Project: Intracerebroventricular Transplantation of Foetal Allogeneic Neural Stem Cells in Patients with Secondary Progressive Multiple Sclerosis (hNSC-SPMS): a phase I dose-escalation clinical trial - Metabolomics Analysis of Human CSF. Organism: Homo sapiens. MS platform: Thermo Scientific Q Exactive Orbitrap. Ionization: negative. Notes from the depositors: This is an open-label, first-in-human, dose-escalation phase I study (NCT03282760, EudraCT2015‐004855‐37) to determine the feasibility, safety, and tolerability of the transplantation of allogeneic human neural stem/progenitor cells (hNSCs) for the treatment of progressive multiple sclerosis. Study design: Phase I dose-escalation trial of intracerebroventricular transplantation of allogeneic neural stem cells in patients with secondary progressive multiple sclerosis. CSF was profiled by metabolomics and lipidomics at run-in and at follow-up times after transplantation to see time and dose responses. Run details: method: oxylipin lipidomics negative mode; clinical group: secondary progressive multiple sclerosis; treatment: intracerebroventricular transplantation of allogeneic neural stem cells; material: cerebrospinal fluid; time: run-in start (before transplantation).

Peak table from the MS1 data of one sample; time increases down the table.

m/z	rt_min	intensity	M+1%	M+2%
168.8352	0.77	1.6e5	-	-
267.9442	0.77	1.1e5	-	-
343.8915	0.77	8.8e4	-	-
259.0225	0.77	7.1e4	-	-
228.9522	0.77	5.9e4	-	-
257.8191	0.78	2.4e5	-	-
253.8427	0.78	1.9e5	-	-
219.8449	0.78	1.1e5	-	-
217.8655	0.78	1.0e5	-	-
281.0360	0.78	7.4e4	-	-
564.7809	0.78	7.3e4	-	-
257.8368	0.78	6.5e4	-	-
212.0201	0.78	6.2e4	-	-
308.9056	0.78	5.1e4	-	-
552.5764	0.78	4.6e4	-	-
168.0172	0.78	4.4e4	-	-
228.9930	0.78	1.7e5	-	-
197.5163	0.78	1.3e5	-	-
355.8924	0.78	1.0e5	-	-
306.7622	0.78	9.3e4	-	-
642.6911	0.78	7.6e4	-	-
118.9256	0.78	7.4e4	-	-
644.6886	0.78	7.4e4	-	-
322.7397	0.78	6.9e4	-	-
366.8641	0.78	6.7e4	-	-
250.9470	0.78	6.6e4	-	-
114.9327	0.78	6.4e4	-	-
649.1269	0.78	5.8e4	-	-
556.5708	0.78	5.6e4	-	-
436.6593	0.78	5.6e4	-	-
646.6854	0.78	5.2e4	-	-
318.7454	0.78	5.1e4	-	-
554.5735	0.78	5.1e4	-	-
496.6152	0.78	5.0e4	-	-
220.9829	0.78	4.4e4	-	-
370.8582	0.78	4.3e4	-	-
262.7840	0.79	2.3e5	-	-
117.9273	0.79	2.3e5	-	-
264.7810	0.79	1.7e5	-	-
232.9880	0.79	1.6e5	-	-
260.7869	0.79	1.4e5	-	-
132.8989	0.79	1.1e5	-	-
526.7736	0.79	1.1e5	-	-
180.8587	0.79	9.3e4	-	-
320.7426	0.79	8.9e4	-	-
252.9513	0.79	7.7e4	-	-
702.6467	0.79	5.9e4	-	-
177.8590	0.79	5.8e4	-	-
178.8578	0.79	5.7e4	-	-
159.8441	0.79	5.7e4	-	-
243.9308	0.79	5.5e4	-	-
308.7594	0.79	4.8e4	-	-
426.8195	0.79	4.7e4	-	-
513.7391	0.79	4.5e4	-	-
440.6536	0.79	4.3e4	-	-
250.8005	0.79	4.1e4	-	-
156.9663	0.79	3.7e4	-	-
380.6979	0.79	3.5e4	-	-
250.9542	0.79	2.8e5	-	-
156.8647	0.79	1.3e5	-	-
195.5238	0.79	1.1e5	-	-
290.0882	0.79	6.2e4	-	-
583.6666	0.79	5.9e4	-	-
588.7266	0.79	5.8e4	-	-
169.8331	0.79	5.6e4	-	-
438.6566	0.79	5.6e4	-	-
585.6639	0.79	5.3e4	-	-
700.6497	0.79	4.9e4	-	-
612.5324	0.79	4.4e4	-	-
173.1035	0.79	3.5e4	-	-
308.0987	0.80	2.5e5	-	-
135.8936	0.80	2.1e5	-	-
154.8677	0.80	1.9e5	-	-
157.8617	0.80	1.7e5	-	-
148.8627	0.80	1.6e5	-	-
173.8417	0.80	1.5e5	-	-
175.8388	0.80	1.3e5	-	-
171.0056	0.80	1.2e5	-	-
168.8312	0.80	1.1e5	-	-
151.8730	0.80	8.7e4	-	-
368.8612	0.80	8.5e4	-	-
355.8552	0.80	8.5e4	-	-
170.8469	0.80	8.3e4	-	-
137.8906	0.80	8.1e4	-	-
586.7296	0.80	7.2e4	-	-
340.7364	0.80	6.5e4	-	-
178.8329	0.80	6.3e4	-	-
107.9057	0.80	5.0e4	-	-
582.7351	0.80	4.8e4	-	-
378.7009	0.80	4.6e4	-	-
204.8247	0.80	4.1e4	-	-
167.8332	0.80	2.6e5	-	-
166.8351	0.80	1.6e5	-	-
468.8150	0.80	1.3e5	-	-
528.7706	0.80	9.8e4	-	-
525.7081	0.80	9.1e4	-	-
527.7051	0.80	8.9e4	-	-
467.7494	0.80	8.3e4	-	-
524.7768	0.80	7.8e4	-	-
523.7111	0.80	7.3e4	-	-
720.1507	0.80	5.4e4	-	-
274.1044	0.80	5.4e4	-	-
502.0880	0.80	5.4e4	-	-
346.7275	0.80	4.9e4	-	-
224.9954	0.80	4.6e4	-	-
177.8360	0.80	4.6e4	-	-
469.7465	0.80	4.1e4	-	-
339.7131	0.80	3.9e4	-	-
187.0717	0.80	3.2e4	-	-
466.8178	0.81	9.4e4	-	-
470.8119	0.81	6.6e4	-	-
149.9343	0.81	6.4e4	-	-
465.7525	0.81	5.3e4	-	-
446.8334	0.81	5.1e4	-	-
350.7861	0.81	4.7e4	-	-
138.9695	0.81	3.9e4	-	-
147.9371	0.81	1.6e5	-	-
315.8587	0.81	1.5e5	-	-
277.9125	0.81	1.1e5	-	-
455.7808	0.81	9.5e4	-	-
352.8979	0.81	8.9e4	-	-
395.8249	0.81	8.8e4	-	-
453.7839	0.81	8.7e4	-	-
319.8784	0.81	7.4e4	-	-
339.8633	0.81	5.9e4	-	-
191.9275	0.81	4.9e4	-	-
340.7117	0.81	4.4e4	-	-
168.8489	0.81	4.3e4	-	-
390.8716	0.81	3.8e4	-	-
336.9114	0.81	3.3e4	-	-
182.9064	0.82	1.1e5	-	-
337.8667	0.82	9.4e4	-	-
154.9176	0.82	9.4e4	-	-
397.8220	0.82	9.3e4	-	-
234.8687	0.82	6.3e4	-	-
218.8522	0.82	4.9e4	-	-
223.9175	0.82	4.8e4	-	-
330.8011	0.82	4.5e4	-	-
236.8656	0.82	4.2e4	-	-
417.8072	0.82	3.9e4	-	-
171.8304	0.82	3.4e4	-	-
457.7779	0.82	3.4e4	-	-
431.7758	0.82	3.4e4	-	-
411.8169	0.82	3.1e4	-	-
233.9226	0.82	3.1e4	-	-
243.7902	0.82	2.9e4	-	-
341.7102	0.82	2.7e4	-	-
177.8439	0.83	2.9e5	-	-
351.8613	0.83	2.3e5	-	-
353.8582	0.83	2.2e5	-	-
237.9149	0.83	1.3e5	-	-
198.0971	0.83	1.3e5	-	-
196.0957	0.83	1.1e5	-	-
253.8605	0.83	8.1e4	-	-
251.8633	0.83	7.0e4	-	-
294.8243	0.83	6.7e4	-	-
184.9034	0.83	6.4e4	-	-
200.0986	0.83	6.0e4	-	-
297.9184	0.83	6.0e4	-	-
352.7829	0.83	4.4e4	-	-
140.0108	0.83	4.4e4	-	-
338.7149	0.83	4.1e4	-	-
313.8891	0.83	4.1e4	-	-
361.8456	0.83	4.0e4	-	-
216.8552	0.83	4.0e4	-	-
296.0380	0.83	3.7e4	-	-
295.8737	0.83	3.3e4	-	-
419.8040	0.83	3.0e4	-	-
280.8268	0.83	2.6e4	-	-
179.8410	0.83	2.9e5	-	-
317.8557	0.83	9.2e4	-	-
375.8141	0.83	5.4e4	-	-
293.8768	0.83	4.8e4	-	-
156.9147	0.83	2.9e4	-	-
318.8846	0.83	2.8e4	-	-
144.8718	0.83	2.6e4	-	-
207.8362	0.84	3.2e5	-	-
161.8488	0.84	1.3e5	-	-
163.8458	0.84	1.3e5	-	-
181.8381	0.84	1.1e5	-	-
154.9273	0.84	9.1e4	-	-
359.8485	0.84	7.0e4	-	-
373.8174	0.84	6.5e4	-	-
292.8274	0.84	6.5e4	-	-
141.8669	0.84	5.8e4	-	-
123.8766	0.84	5.7e4	-	-
165.8429	0.84	5.2e4	-	-
212.8861	0.84	4.1e4	-	-
218.8166	0.84	3.5e4	-	-
220.8137	0.84	3.3e4	-	-
185.8937	0.84	3.0e4	-	-
209.8333	0.84	1.1e5	-	-
275.9574	0.84	1.1e5	-	-
159.8776	0.84	8.1e4	-	-
161.8747	0.84	5.3e4	-	-
198.8888	0.84	3.2e4	-	-
170.8700	0.84	3.0e4	-	-
218.8737	0.85	3.6e4	-	-
128.8768	0.85	3.3e4	-	-
286.8617	0.85	3.2e4	-	-
220.8708	0.85	3.1e4	-	-
241.7930	0.85	3.0e4	-	-
288.8586	0.85	3.0e4	-	-
184.9435	0.85	2.2e4	-	-
126.8797	0.86	5.4e4	-	-
215.8681	0.86	4.1e4	-	-
585.9811	0.86	3.7e4	-	-
623.9549	0.86	3.5e4	-	-
100.9979	0.86	3.2e4	-	-
296.8903	0.86	3.2e4	-	-
587.9787	0.86	2.8e4	-	-
357.9242	0.86	2.3e4	-	-
223.8311	0.86	2.2e4	-	-
132.9663	0.86	9.7e4	-	-
159.8591	0.86	5.2e4	-	-
199.8730	0.86	4.4e4	-	-
221.8341	0.86	3.6e4	-	-
201.8699	0.86	3.1e4	-	-
105.0180	0.87	7.9e4	-	-
341.9294	0.87	4.2e4	-	-
213.8889	0.88	2.7e5	-	-
215.8862	0.88	2.3e5	-	-
435.9585	0.88	1.2e5	-	-
405.0290	0.88	1.0e5	-	-
217.9516	0.88	5.0e4	-	-
448.9932	0.88	4.8e4	-	-
332.9610	0.88	4.8e4	-	-
169.8986	0.88	3.0e4	-	-
129.0182	0.88	3.2e5	-	-
199.9409	0.88	3.1e5	-	-
130.0863	0.88	3.1e5	-	-
375.0262	0.88	3.1e5	-	-
178.9197	0.88	3.0e5	-	-
151.0252	0.88	2.6e5	-	-
173.0086	0.88	2.4e5	-	-
409.0105	0.88	2.3e5	-	-
365.1357	0.88	2.2e5	-	-
180.0660	0.88	2.2e5	-	-
185.9934	0.88	2.0e5	-	-
218.1032	0.88	1.9e5	-	-
130.0499	0.88	1.8e5	-	-
103.9189	0.88	1.8e5	-	-
243.0623	0.88	1.7e5	-	-
240.0492	0.88	1.7e5	-	-
457.9407	0.88	1.7e5	-	-
202.0720	0.88	1.7e5	-	-
132.8668	0.88	1.6e5	-	-
187.0217	0.88	1.5e5	-	-
119.0337	0.88	1.5e5	-	-
161.9613	0.88	1.5e5	-	-
276.0856	0.88	1.4e5	-	-
203.0138	0.88	1.4e5	-	-
243.9681	0.88	1.4e5	-	-
551.1484	0.88	1.4e5	40	-
213.0014	0.88	1.4e5	-	-
245.9833	0.88	1.4e5	-	-
279.0394	0.88	1.3e5	-	-
325.0158	0.88	1.2e5	-	-
267.0737	0.88	1.2e5	-	-
205.0349	0.88	1.2e5	-	-
242.0671	0.88	1.2e5	-	-
123.9009	0.88	1.2e5	-	-
124.8900	0.88	1.2e5	-	-
285.0731	0.88	1.2e5	-	-
261.0414	0.88	1.1e5	-	-
479.9226	0.88	1.1e5	-	-
187.9773	0.88	1.1e5	-	-
134.8641	0.88	1.0e5	-	-
432.9848	0.88	1.0e5	-	-
208.9830	0.88	1.0e5	-	-
211.0833	0.88	1.0e5	-	-
313.0526	0.88	1.0e5	-	-
133.0494	0.88	9.9e4	-	-
289.9735	0.88	9.9e4	-	-
303.0837	0.88	9.3e4	-	-
260.0778	0.88	9.3e4	-	-
466.9690	0.88	9.2e4	-	-
303.0338	0.88	9.1e4	-	-
292.9430	0.88	9.0e4	-	-
160.0607	0.88	8.9e4	-	-
232.9756	0.88	8.9e4	-	-
257.0760	0.88	8.8e4	-	-
315.0964	0.88	8.1e4	-	-
173.9618	0.88	7.9e4	-	-
180.9168	0.88	7.9e4	-	-
252.9798	0.88	7.7e4	-	-
371.0108	0.88	7.7e4	-	-
117.0180	0.88	7.7e4	-	-
207.9226	0.88	7.5e4	-	-
235.9736	0.88	7.4e4	-	-
467.9586	0.88	7.4e4	-	-
197.0677	0.88	7.0e4	-	-
169.0611	0.88	6.7e4	-	-
269.9422	0.88	6.4e4	-	-
104.9267	0.88	6.4e4	-	-
510.8519	0.88	6.3e4	-	-
427.0109	0.88	6.2e4	-	-
282.0599	0.88	6.1e4	-	-
263.0091	0.88	6.1e4	-	-
250.9756	0.88	6.0e4	-	-
257.9000	0.88	5.9e4	-	-
142.0500	0.88	5.9e4	-	-
258.9585	0.88	5.8e4	-	-
325.0656	0.88	5.8e4	-	-
116.0341	0.88	5.7e4	-	-
144.0656	0.88	5.7e4	-	-
187.9905	0.88	5.7e4	-	-
155.9506	0.88	5.6e4	-	-
201.9929	0.88	5.5e4	-	-
311.9556	0.88	5.5e4	-	-
286.9346	0.88	5.2e4	-	-
238.0253	0.88	5.0e4	-	-
294.9398	0.88	4.7e4	-	-
353.9500	0.88	4.4e4	-	-
114.0185	0.88	4.4e4	-	-
114.9351	0.88	4.3e4	-	-
237.0022	0.88	4.1e4	-	-
382.9746	0.88	3.9e4	-	-
143.9506	0.88	3.9e4	-	-
269.0881	0.88	3.8e4	-	-
363.8809	0.88	3.7e4	-	-
260.9940	0.88	3.5e4	-	-
341.9083	0.88	3.2e4	-	-
310.9693	0.88	3.0e4	-	-
182.9463	0.88	3.0e4	-	-
188.0570	0.88	3.0e4	-	-
413.9040	0.89	2.3e5	-	-
125.0345	0.89	2.0e5	-	-
181.9180	0.89	1.8e5	-	-
222.0301	0.89	1.1e5	-	-
139.0503	0.89	1.1e5	-	-
171.9461	0.89	1.0e5	-	-
369.9608	0.89	1.0e5	-	-
152.0457	0.89	1.0e5	-	-
258.9968	0.89	9.7e4	-	-
232.0590	0.89	9.0e4	-	-
335.9608	0.89	9.0e4	-	-
316.9558	0.89	7.9e4	-	-
326.9840	0.89	7.2e4	-	-
230.0129	0.89	6.8e4	-	-
415.9007	0.89	6.7e4	-	-
173.0459	0.89	6.6e4	-	-
217.8834	0.89	6.3e4	-	-
112.0391	0.89	6.2e4	-	-
347.9787	0.89	6.1e4	-	-
471.8626	0.89	6.0e4	-	-
204.9411	0.89	5.8e4	-	-
318.9528	0.89	5.6e4	-	-
206.9384	0.89	5.2e4	-	-
271.9399	0.89	4.7e4	-	-
166.9485	0.89	4.5e4	-	-
269.0261	0.89	4.4e4	-	-
264.8976	0.89	4.4e4	-	-
247.0438	0.89	4.4e4	-	-
227.9048	0.89	4.3e4	-	-
384.9424	0.89	4.3e4	-	-
537.8815	0.89	4.1e4	-	-
182.9162	0.89	3.9e4	-	-
160.9979	0.90	3.1e5	-	-
162.9950	0.90	1.2e5	-	-
177.0220	0.90	6.3e4	-	-
322.8562	0.90	5.6e4	-	-
136.8622	0.90	5.2e4	-	-
320.8593	0.90	4.4e4	-	-
190.0617	0.90	4.2e4	-	-
192.9355	0.90	4.2e4	-	-
214.0731	0.90	4.2e4	-	-
473.8594	0.90	4.2e4	-	-
262.9004	0.90	3.7e4	-	-
217.8950	0.90	3.6e4	-	-
330.8883	0.90	3.3e4	-	-
234.9838	0.90	2.9e4	-	-
148.9667	0.90	2.9e4	-	-
646.1326	0.90	2.6e4	-	-
229.0690	0.90	1.3e5	-	-
171.0267	0.90	1.2e5	-	-
183.9151	0.90	6.3e4	-	-
155.0454	0.90	5.6e4	-	-
156.0559	0.90	5.1e4	-	-
176.0460	0.90	4.9e4	-	-
192.9168	0.90	4.7e4	-	-
188.0457	0.90	4.4e4	-	-
195.9338	0.90	3.8e4	-	-
121.8964	0.90	3.4e4	-	-
259.1302	0.90	3.1e4	-	-
162.8416	0.91	1.7e5	-	-
164.8386	0.91	1.6e5	-	-
162.0664	0.91	1.4e5	-	-
178.0616	0.91	8.4e4	-	-
208.9532	0.91	7.9e4	-	-
116.0242	0.91	7.7e4	-	-
180.9202	0.91	7.2e4	-	-
423.9328	0.91	6.8e4	-	-
175.0137	0.91	6.5e4	-	-
198.9243	0.91	6.4e4	-	-
174.8865	0.91	6.3e4	-	-
120.8984	0.91	5.2e4	-	-
282.9583	0.91	4.9e4	-	-
217.0725	0.91	4.1e4	-	-
125.8913	0.91	3.8e4	-	-
